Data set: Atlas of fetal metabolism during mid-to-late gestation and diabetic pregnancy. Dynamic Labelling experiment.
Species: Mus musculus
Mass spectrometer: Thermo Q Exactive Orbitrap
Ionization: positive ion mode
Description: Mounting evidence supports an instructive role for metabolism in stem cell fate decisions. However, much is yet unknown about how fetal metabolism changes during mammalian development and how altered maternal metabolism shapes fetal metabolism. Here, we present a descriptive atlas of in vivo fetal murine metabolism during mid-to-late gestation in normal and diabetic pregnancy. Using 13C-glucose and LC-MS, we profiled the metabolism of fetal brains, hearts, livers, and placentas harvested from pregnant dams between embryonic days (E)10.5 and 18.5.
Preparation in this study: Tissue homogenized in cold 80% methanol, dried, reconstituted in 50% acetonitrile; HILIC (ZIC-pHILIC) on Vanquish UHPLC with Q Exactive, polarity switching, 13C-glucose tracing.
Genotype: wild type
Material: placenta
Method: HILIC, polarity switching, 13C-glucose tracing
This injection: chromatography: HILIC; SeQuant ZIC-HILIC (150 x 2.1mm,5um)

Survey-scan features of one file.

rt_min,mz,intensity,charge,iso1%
20.59,215.0160,3.8e3,-,-
20.59,105.0701,3.7e3,-,-
20.65,187.0965,4.5e3,-,-
20.65,353.9333,4.1e3,-,-
20.65,445.1195,3.6e3,-,-
20.65,279.1006,3.5e3,-,-
20.65,534.8399,3.4e3,-,-
20.70,297.9595,3.2e4,-,-
20.70,375.9365,2.2e4,-,-
20.70,186.1853,3.0e3,-,-
20.70,234.9228,3.0e3,-,-
20.70,258.8951,2.9e3,-,-
20.70,288.1436,2.7e3,-,-
20.76,119.0397,6.4e4,-,-
20.76,236.0810,7.1e3,-,-
20.76,200.1280,4.7e3,-,-
20.76,209.0597,4.0e3,-,-
20.76,373.9445,3.9e3,-,-
20.76,136.0868,3.9e3,-,-
20.81,236.0724,3.9e4,-,-
20.81,390.8763,1.1e4,-,-
20.81,656.2513,9.9e3,-,-
20.81,536.1637,4.5e3,-,-
20.81,377.9335,3.4e3,-,-
20.87,142.0054,7.2e3,-,-
20.87,112.0758,7.0e3,-,-
20.87,117.0911,4.6e3,-,-
20.87,261.1592,4.0e3,-,-
20.87,84.0813,3.9e3,-,-
20.87,157.1222,3.8e3,-,-
20.87,194.1367,3.4e3,-,-
20.87,149.0959,3.4e3,-,-
20.92,374.9025,8.8e4,1,14
20.92,155.1065,3.7e4,-,-
20.92,155.9901,2.2e4,-,-
20.92,178.9559,1.2e4,-,-
20.92,312.8992,8.9e3,-,-
20.92,231.1336,5.6e3,-,-
20.92,354.9175,5.6e3,-,-
20.92,687.9241,4.9e3,-,-
